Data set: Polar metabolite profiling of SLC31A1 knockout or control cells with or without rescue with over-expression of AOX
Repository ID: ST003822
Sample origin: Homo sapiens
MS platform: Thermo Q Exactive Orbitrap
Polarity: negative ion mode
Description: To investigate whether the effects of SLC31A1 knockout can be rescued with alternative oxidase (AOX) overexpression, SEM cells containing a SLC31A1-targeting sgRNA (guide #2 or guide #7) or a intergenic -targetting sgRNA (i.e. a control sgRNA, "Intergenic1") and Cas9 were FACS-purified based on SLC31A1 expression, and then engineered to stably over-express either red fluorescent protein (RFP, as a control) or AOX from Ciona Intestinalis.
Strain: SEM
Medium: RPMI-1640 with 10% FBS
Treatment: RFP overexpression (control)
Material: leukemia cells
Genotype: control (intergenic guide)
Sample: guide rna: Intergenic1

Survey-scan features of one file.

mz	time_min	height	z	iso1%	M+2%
87.009	8.78	1.3e7	-	-	-
174.017	8.78	4.9e6	-	-	-
300.040	8.78	4.8e6	1	9	-
373.040	8.78	4.1e6	-	-	-
358.047	8.78	4.0e6	-	-	-
174.960	8.83	2.9e6	-	-	-
115.004	8.86	5.6e7	1	4	-
87.009	8.86	1.5e7	1	5	-
175.025	8.88	2.6e9	1	7	1
351.058	8.88	6.4e7	-	-	-
359.043	8.88	1.3e7	1	14	-
331.072	8.88	4.3e6	-	-	-
346.057	8.88	2.9e6	1	14	-
522.088	8.88	2.4e6	1	25	-
86.001	8.88	2.0e6	-	-	-
353.062	8.88	2.0e6	-	-	-
71.014	8.90	2.5e6	-	-	-
85.029	8.90	1.9e6	-	-	-
175.018	8.93	1.6e7	-	-	-
352.061	8.93	8.4e6	-	-	-
113.024	8.93	4.6e6	-	-	-
112.988	8.93	3.3e6	-	-	-
127.004	8.95	7.8e6	-	-	-
175.089	8.95	6.0e6	-	-	-
175.010	8.95	2.9e6	-	-	-
175.042	8.95	2.4e6	-	-	-
175.051	8.98	1.6e6	-	-	-
175.085	9.00	5.0e6	-	-	-
145.062	9.00	5.0e6	-	-	-
409.100	9.00	4.6e6	-	-	-
175.033	9.03	1.2e7	-	-	-
175.036	9.03	5.4e6	-	-	-
394.966	9.05	2.5e7	1	14	8
145.014	9.05	2.2e7	-	-	-
257.982	9.05	5.2e6	1	12	14
306.986	9.05	2.4e6	1	17	3
175.039	9.05	2.3e6	-	-	-
195.051	9.05	2.1e6	-	-	-
391.089	9.05	2.1e6	-	-	-
131.046	9.10	2.4e6	-	-	-
